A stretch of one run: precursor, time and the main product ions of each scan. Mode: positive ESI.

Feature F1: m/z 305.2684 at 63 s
305.273 283
287.298 155
258.907 57
244.999 99
241.236 48
229.056 68
217.055 60
216.073 54
200.134 43
192.968 57
187.142 45
177.058 78
164.043 999
146.886 68
145.051 60
137.101 47
135.041 63
122.964 93
121.153 65
111.051 157
109.120 125
97.122 50
95.073 68
92.987 63
85.042 85
70.953 49
69.053 130
57.037 93

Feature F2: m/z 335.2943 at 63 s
317.094 48
307.083 50
299.046 101
277.015 43
259.146 47
240.989 69
225.099 51
223.067 77
219.042 49
212.861 41
211.102 52
204.963 43
201.039 62
191.104 44
149.006 999
136.954 45
132.973 40
124.888 43
123.945 65
121.117 81
107.016 76
100.009 55
94.968 105
84.992 329
80.990 56
68.958 59
66.970 42
57.033 53

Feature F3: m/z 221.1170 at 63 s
207.993 34
204.047 703
194.076 49
166.054 55
162.063 81
150.877 34
143.822 36
140.072 86
137.984 48
124.009 30
98.038 41
96.040 83
95.061 69
94.036 55
92.073 584
91.114 999
87.011 67
74.997 48
73.993 508
73.104 871
54.891 41

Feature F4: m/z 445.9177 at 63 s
359.975 596
359.072 172
342.057 90
341.044 44
319.129 31
318.700 31
269.106 51
225.023 52
223.949 34
223.156 34
208.909 106
167.992 47
167.079 88
148.943 92
99.044 999
91.074 209
73.022 175
54.949 32

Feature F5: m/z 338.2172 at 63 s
320.194 364
282.200 133
278.028 136
267.023 102
266.164 146
261.151 137
259.300 210
257.017 97
256.262 110
242.865 98
235.855 124
232.168 97
210.104 198
204.935 150
190.201 161
188.947 108
175.172 97
167.086 120
139.135 145
132.950 123
124.157 156
110.986 266
101.042 999
88.082 145
87.116 228
69.013 223
57.047 142
54.960 173

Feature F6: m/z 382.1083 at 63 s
364.205 157
359.026 165
355.348 148
354.143 179
343.211 130
334.377 246
323.021 246
307.307 155
270.090 348
258.881 128
257.217 232
241.117 999
240.754 216
231.200 131
186.926 157
182.989 139
167.177 189
166.073 224
164.020 230
141.944 285
122.908 265
114.987 241
109.122 138
101.087 199
98.864 134
88.007 300
82.021 140
58.908 560

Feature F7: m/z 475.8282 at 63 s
441.182 32
369.126 874
355.023 202
313.308 98
312.919 64
299.746 33
299.069 955
295.074 829
284.889 40
281.031 176
239.112 958
226.982 142
225.048 999
223.187 38
221.103 862
167.008 398
149.035 546
90.092 39
73.011 105

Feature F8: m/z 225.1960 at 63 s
197.074 34
147.071 36
105.016 200
80.990 328
79.110 120
56.939 35
54.957 999

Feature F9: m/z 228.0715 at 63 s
217.984 39
209.912 57
200.064 133
185.984 49
175.067 96
171.072 62
149.062 38
143.920 31
135.100 33
128.091 43
123.029 70
109.041 117
108.114 38
105.084 38
97.055 37
95.125 182
87.987 220
84.964 44
83.991 489
81.032 102
74.052 123
73.054 322
71.073 78
69.008 81
59.903 176
57.990 31
56.989 219
54.928 999

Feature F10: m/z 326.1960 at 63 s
326.192 512
309.266 142
308.212 160
291.034 46
281.041 55
223.277 99
196.842 53
183.023 138
173.122 90
164.905 155
144.985 55
139.124 65
130.942 58
130.098 56
126.145 58
121.013 399
117.043 222
101.134 85
98.861 118
95.014 106
88.926 75
88.074 179
86.063 55
85.046 226
71.091 267
70.052 57
58.907 999
57.021 439

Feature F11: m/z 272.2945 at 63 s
254.069 964
250.816 314
230.243 386
228.226 599
226.067 306
212.207 484
211.766 398
184.002 297
183.201 321
176.913 302
153.157 717
143.014 664
141.081 387
138.936 584
111.129 663
107.979 375
106.984 522
98.908 310
97.117 326
93.089 596
86.107 303
83.978 411
83.052 522
80.888 596
71.959 428
66.964 316
58.007 801
55.017 999

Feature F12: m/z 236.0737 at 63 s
225.919 46
219.050 999
218.222 68
208.211 125
193.144 60
180.137 782
179.074 307
178.081 100
174.983 45
172.149 60
159.056 72
150.897 43
146.929 45
141.026 593
138.108 75
134.919 46
133.988 43
123.045 59
113.101 53
107.059 69
104.985 189
103.939 378
95.126 541
88.965 56
77.007 130
57.974 516
56.981 958
56.014 201

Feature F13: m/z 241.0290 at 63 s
223.138 714
199.001 338
197.075 410
195.134 366
184.895 193
183.045 268
168.106 172
158.857 286
155.093 188
145.072 218
135.082 224
125.037 244
123.068 327
121.024 166
113.920 311
101.078 168
99.988 627
99.100 243
97.024 576
95.018 190
90.960 232
80.991 274
72.925 221
70.999 275
69.088 999
66.996 242
56.970 927
54.931 545

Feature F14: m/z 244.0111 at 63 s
235.806 65
223.022 40
217.931 196
216.027 68
204.079 30
189.987 38
163.065 43
161.863 244
159.978 85
146.015 38
133.951 71
132.039 67
118.878 31
115.088 999
113.981 51
111.081 38
100.012 37
99.093 43
97.033 89
82.945 41
73.076 48
69.077 485
57.908 41

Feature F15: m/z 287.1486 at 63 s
269.088 49
264.059 34
218.149 80
215.817 35
215.124 77
214.770 71
171.910 44
171.036 67
161.928 145
159.011 57
125.107 71
117.132 157
112.911 31
111.011 105
99.079 999
83.036 36
81.037 143
72.905 150
69.022 126
62.907 47
56.953 50
54.931 259

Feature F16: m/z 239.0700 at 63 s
221.228 335
220.922 540
211.135 134
193.057 81
164.978 79
163.062 102
133.141 284
125.021 96
123.084 347
121.107 100
119.052 91
109.136 105
107.042 127
104.933 493
97.021 96
95.064 226
91.053 756
89.043 999
85.021 144
83.061 129
81.011 156
73.004 452
71.061 84
69.008 89
58.949 111
57.005 371
55.048 101
44.926 776

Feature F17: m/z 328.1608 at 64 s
292.123 85
252.052 80
251.046 83
246.066 106
239.238 385
238.899 872
233.996 68
233.036 75
229.088 64
227.163 55
224.938 406
221.044 999
211.185 84
177.195 64
171.025 90
164.001 79
160.887 98
153.056 72
141.944 70
99.976 62
99.048 381
90.987 130
83.061 94
81.061 63
72.995 70
70.973 59
67.019 83
56.989 103

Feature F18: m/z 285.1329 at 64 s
271.121 57
269.120 92
268.783 116
244.043 150
243.102 102
233.969 56
216.011 317
213.146 77
212.830 61
171.957 125
170.056 79
163.052 56
159.841 463
148.995 56
144.102 999
143.111 780
142.073 767
141.001 61
129.883 68
125.021 113
121.031 77
99.078 929
88.125 598
85.044 82
68.970 103
62.918 177
57.052 228
55.955 62

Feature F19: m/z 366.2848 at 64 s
349.206 100
348.875 41
348.189 72
331.263 41
298.055 35
288.083 37
284.041 71
275.977 71
270.187 34
266.994 32
266.195 39
243.089 95
204.137 44
182.931 31
166.087 37
157.078 373
145.165 45
117.018 34
115.002 75
101.062 310
99.111 140
87.972 63
87.071 36
80.964 135
70.916 47
69.032 53
58.945 381
56.971 999

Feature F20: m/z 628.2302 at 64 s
485.862 288
417.779 301
382.049 226
371.193 507
356.929 326
355.198 378
322.170 232
320.848 291
303.007 296
301.265 388
300.107 355
299.052 931
297.189 687
281.979 277
241.109 767
240.746 300
240.110 999
239.205 456
229.027 480
228.177 279
227.166 732
224.944 742
222.977 897
222.095 429
167.987 293
166.971 459
90.884 401
75.016 242

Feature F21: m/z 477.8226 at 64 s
461.025 768
459.369 308
440.853 461
410.940 428
372.181 808
371.032 328
330.837 551
300.052 938
298.157 990
297.219 299
296.224 419
277.113 343
241.257 551
240.040 798
238.844 313
238.088 336
229.094 322
227.996 459
226.876 393
226.149 572
224.926 549
223.025 980
221.988 546
167.027 999
150.951 730
150.055 373
133.083 392
73.072 450

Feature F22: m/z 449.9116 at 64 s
433.016 345
432.236 117
417.732 105
414.260 131
363.178 102
355.195 437
354.042 143
338.712 125
338.351 154
328.132 165
326.784 149
321.162 320
319.070 112
268.766 279
267.883 129
255.071 101
235.206 124
210.995 222
209.057 586
179.104 232
163.892 163
134.012 157
133.075 114
100.104 176
98.978 999
93.032 146
90.988 333
88.086 149

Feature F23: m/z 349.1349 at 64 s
331.215 108
298.746 34
289.095 50
271.194 42
229.088 244
227.260 55
187.173 34
166.988 45
148.920 112
147.101 999
127.125 30
119.087 95
101.057 31
80.996 68
58.906 108
57.005 256

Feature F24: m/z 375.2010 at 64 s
357.245 171
356.906 167
313.341 105
289.127 155
286.771 82
284.893 84
273.084 101
263.180 97
261.129 100
260.246 67
253.988 138
247.102 75
242.879 68
240.281 96
239.226 82
235.938 89
231.270 72
215.028 144
197.222 91
181.991 74
165.013 164
145.061 109
110.870 70
108.135 147
99.049 999
83.022 72
72.981 376
68.937 101

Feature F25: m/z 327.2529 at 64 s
255.040 41
250.974 116
232.984 224
229.044 93
228.196 38
214.953 44
174.944 129
171.111 67
152.993 84
121.068 49
113.085 74
98.996 999
95.078 67
70.927 34
68.934 42
66.991 50
56.938 93

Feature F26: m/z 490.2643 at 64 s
473.218 67
445.772 55
443.885 169
419.667 170
419.081 68
401.967 84
401.006 55
387.951 100
373.167 99
364.734 47
361.326 55
349.168 70
326.935 64
313.134 217
285.251 111
281.029 52
260.731 48
244.129 56
239.976 79
218.270 65
215.874 56
211.219 62
209.879 75
174.994 70
172.836 49
143.015 52
109.082 49
99.009 999

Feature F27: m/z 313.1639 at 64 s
225.092 999
153.024 47
149.995 250
148.959 323
99.057 100
92.099 405
91.015 728
81.059 500
78.988 42
57.064 30
54.939 791

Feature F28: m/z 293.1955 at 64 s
276.258 114
247.915 200
244.795 150
238.146 545
237.733 138
221.021 430
215.178 116
206.251 156
203.244 328
194.103 120
191.218 169
184.815 115
182.075 183
170.942 917
163.938 259
160.926 344
156.909 999
149.988 186
145.108 157
123.076 214
120.871 206
106.993 179
102.113 574
100.904 616
86.950 413
71.057 174
58.888 439
57.043 335

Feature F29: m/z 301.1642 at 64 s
283.060 353
259.975 104
257.194 128
254.995 196
241.997 999
231.259 172
227.084 117
216.183 124
215.854 119
214.911 233
213.140 208
210.880 133
201.019 130
184.989 123
172.922 162
164.957 154
133.007 116
126.026 239
120.871 106
118.914 101
113.153 441
111.075 183
99.057 412
95.043 104
70.957 219
69.037 123
57.003 114
54.933 144

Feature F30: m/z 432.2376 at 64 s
416.084 66
403.008 59
401.805 74
387.301 63
365.342 153
362.723 163
352.290 94
343.984 60
318.775 106
316.342 99
304.866 71
296.300 73
265.779 74
254.189 71
243.049 65
212.187 67
210.963 148
209.125 172
168.796 195
166.897 61
149.039 441
135.846 233
135.001 100
120.114 171
119.079 455
99.016 999
74.964 77
56.944 284

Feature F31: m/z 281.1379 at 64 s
267.098 964
266.768 528
265.880 150
265.279 129
264.916 677
263.111 339
221.239 136
217.004 211
209.143 239
207.134 144
161.052 181
151.035 449
149.856 199
148.960 223
147.019 251
137.058 115
123.061 199
111.045 216
109.120 292
107.064 241
95.075 301
91.096 877
85.046 355
83.016 140
81.064 140
72.918 999
68.971 153
57.085 667

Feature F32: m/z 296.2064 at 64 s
229.017 31
228.042 123
227.029 106
226.092 999
225.114 385
92.046 111
91.112 221
86.941 215
73.988 80
73.023 228
58.969 76
56.958 53

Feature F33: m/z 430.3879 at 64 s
387.933 87
367.751 71
360.304 473
359.957 999
359.248 117
358.853 184
341.795 130
326.371 98
267.247 72
264.275 137
228.142 106
204.984 225
204.072 328
187.932 70
186.070 98
176.986 101
174.158 110
168.085 114
167.094 78
159.130 84
148.872 158
146.964 88
142.091 134
138.988 78
99.077 725
90.940 462
84.942 219
73.048 342

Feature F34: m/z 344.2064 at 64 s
327.765 390
327.051 895
326.279 281
309.136 360
284.814 322
270.331 238
263.307 438
220.171 929
209.187 489
203.050 272
202.036 302
194.096 254
177.152 212
163.955 542
163.080 999
147.886 348
122.856 234
108.953 361
104.976 338
95.091 333
92.977 287
91.951 218
90.972 616
89.057 439
85.040 456
74.893 309
71.032 568
69.024 231

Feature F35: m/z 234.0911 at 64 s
219.829 61
217.829 39
217.178 999
206.037 46
198.967 141
173.085 909
154.984 730
147.076 297
129.075 108
116.839 50
114.048 40
111.013 687
98.983 30
88.924 90
85.035 87
82.966 130
70.983 65
56.943 169
55.042 163

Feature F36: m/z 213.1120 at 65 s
171.117 97
167.064 86
157.066 176
152.977 57
149.150 92
143.065 58
141.086 610
139.046 85
135.132 59
127.069 63
125.976 439
123.027 76
120.919 132
113.047 110
111.114 118
106.981 132
98.951 893
97.013 199
95.086 155
85.084 54
81.044 160
79.103 116
73.005 162
70.975 114
69.082 999
66.923 72
56.935 299
54.906 548

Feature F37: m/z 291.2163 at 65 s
273.181 169
272.800 95
245.159 181
231.148 89
218.983 210
217.171 153
215.252 80
213.155 147
207.031 103
205.214 78
197.100 212
178.983 256
163.202 216
159.102 98
156.961 141
149.031 122
121.022 596
111.110 140
109.051 185
107.055 123
104.950 137
101.107 190
99.064 272
95.061 253
91.051 107
71.070 197
58.910 645
56.979 999

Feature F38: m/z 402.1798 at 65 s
314.369 36
314.050 58
300.008 155
296.080 250
295.086 61
281.942 31
240.087 143
239.021 146
228.030 39
226.907 41
226.069 344
225.008 284
222.058 218
221.190 53
220.889 38
184.994 59
171.063 142
167.933 46
166.906 69
148.976 74
128.946 42
100.096 339
99.061 999
91.021 47
72.962 40

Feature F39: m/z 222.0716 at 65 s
222.071 999
207.852 42
204.029 720
193.999 24
180.177 24
176.025 32
165.817 45
162.014 56
150.982 36
149.953 22
148.160 28
143.960 26
142.995 28
140.081 57
136.062 27
95.992 50
95.033 58
94.118 22
92.895 32
92.016 398
90.973 656
87.124 77
73.962 359
73.025 689
56.978 26
54.924 33

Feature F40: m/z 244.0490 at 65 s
226.087 45
216.009 129
187.944 46
185.957 42
180.170 34
162.043 44
159.899 327
157.833 73
131.983 42
129.958 48
111.954 89
102.974 56
84.966 74
83.060 999
72.986 286
54.958 704

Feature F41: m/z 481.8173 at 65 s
464.171 112
437.057 97
433.140 181
426.281 215
425.676 990
423.945 97
418.063 103
417.312 139
410.216 83
408.249 215
407.821 999
407.380 115
401.767 86
395.091 96
392.688 121
375.659 133
373.743 178
369.294 109
337.264 95
321.989 114
303.024 105
299.340 86
298.166 147
275.841 282
258.855 93
198.777 148
164.034 181
142.031 285

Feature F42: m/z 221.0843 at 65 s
208.971 78
205.090 52
177.027 66
148.995 999
121.097 74
107.024 31
105.098 30
93.050 92
92.094 44
91.044 217
75.064 103
74.025 40
73.096 199

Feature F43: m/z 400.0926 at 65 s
329.883 67
300.208 176
299.002 122
282.172 67
276.935 119
259.908 64
259.044 999
240.830 597
226.013 80
214.895 561
214.013 163
213.009 310
200.001 149
199.102 477
147.047 107
141.910 86
133.150 94
130.086 63
129.150 117
112.079 96
110.980 72
102.141 88
88.095 167
84.954 79
71.037 109
58.936 89
56.987 369
55.060 109

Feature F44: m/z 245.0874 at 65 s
222.103 827
218.922 175
217.083 481
215.011 76
204.104 445
189.122 82
185.037 87
178.901 152
171.048 125
166.087 90
164.986 86
162.989 999
160.931 758
158.857 80
144.986 665
139.950 82
119.095 81
115.032 78
113.984 156
111.037 123
109.101 108
107.135 95
99.004 386
83.998 320
83.041 391
56.980 78
55.938 238
54.962 445

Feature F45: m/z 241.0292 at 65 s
233.811 119
224.966 84
224.190 306
215.998 736
213.925 145
207.035 113
182.194 69
175.927 180
168.919 90
159.943 247
158.010 999
142.113 87
133.145 108
130.084 68
128.001 70
126.118 697
120.894 70
118.982 103
114.090 451
105.004 86
99.996 80
97.903 79
88.066 293
87.068 66
86.043 773
84.969 71
68.927 102
56.971 210

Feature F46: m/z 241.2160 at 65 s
223.057 424
212.952 357
205.131 244
199.027 268
196.988 641
194.829 233
181.031 244
167.086 216
162.990 321
159.061 383
157.059 220
135.078 392
124.949 502
123.008 361
121.079 466
113.091 223
111.042 390
104.963 266
99.083 203
97.107 524
95.101 494
83.022 780
72.998 249
71.003 288
69.008 837
66.907 188
57.074 969
55.010 999

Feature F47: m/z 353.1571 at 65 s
334.986 142
293.170 89
264.958 47
248.068 96
244.831 51
238.016 76
229.993 120
227.004 85
209.004 93
203.004 54
201.086 49
198.983 49
164.827 55
158.864 55
130.901 49
129.075 67
125.103 100
112.044 56
100.081 63
99.028 999
97.065 61
93.032 56
83.103 272
81.089 82
71.901 47
69.002 260
57.064 218
54.982 62

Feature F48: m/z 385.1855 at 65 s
326.960 108
300.015 216
299.274 71
298.888 89
296.070 186
284.079 66
282.070 51
262.987 195
244.888 118
240.042 583
239.123 429
228.012 103
227.008 140
226.042 999
224.954 825
222.032 512
221.059 342
218.995 219
168.009 95
167.027 222
162.936 82
150.079 89
149.052 190
99.971 50
98.952 54
92.070 97
91.058 359
73.002 89

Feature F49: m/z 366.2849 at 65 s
349.350 42
349.021 71
339.226 36
307.125 115
285.136 40
262.027 65
254.020 66
253.270 44
243.980 999
243.036 49
225.919 763
223.206 42
188.074 37
181.161 46
168.885 52
152.906 34
151.974 40
141.873 52
117.075 159
110.913 45
109.092 90
84.975 249
83.030 109
80.938 68
71.033 89
58.989 474
57.933 36
57.033 306

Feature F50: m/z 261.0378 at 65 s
243.075 999
233.085 280
218.983 701
217.111 546
216.130 358
205.158 267
201.117 352
172.998 412
170.014 272
160.954 385
160.002 957
159.170 270
154.954 452
151.083 370
148.978 525
147.062 379
134.953 287
133.978 265
133.006 494
119.116 254
109.087 429
107.031 313
102.042 254
95.127 335
93.096 497
83.012 249
56.994 324
54.944 266

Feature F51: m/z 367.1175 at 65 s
351.049 34
350.307 52
333.343 30
321.976 35
294.269 38
253.076 39
245.248 55
244.842 87
243.863 144
227.182 71
226.809 51
226.164 77
201.012 61
159.054 64
142.066 35
117.043 33
101.042 999
86.986 44
72.894 41
70.969 41
69.096 31
58.898 207

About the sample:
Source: Homo sapiens
Instrument: Orbitrap Eclipse
Preparation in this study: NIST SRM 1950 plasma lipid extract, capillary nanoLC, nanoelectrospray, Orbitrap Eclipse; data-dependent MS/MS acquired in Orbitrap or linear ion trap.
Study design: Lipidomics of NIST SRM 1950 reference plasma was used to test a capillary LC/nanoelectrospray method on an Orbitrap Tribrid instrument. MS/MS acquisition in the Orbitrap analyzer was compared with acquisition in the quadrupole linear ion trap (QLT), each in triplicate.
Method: MS/MS in quadrupole linear ion trap
Material: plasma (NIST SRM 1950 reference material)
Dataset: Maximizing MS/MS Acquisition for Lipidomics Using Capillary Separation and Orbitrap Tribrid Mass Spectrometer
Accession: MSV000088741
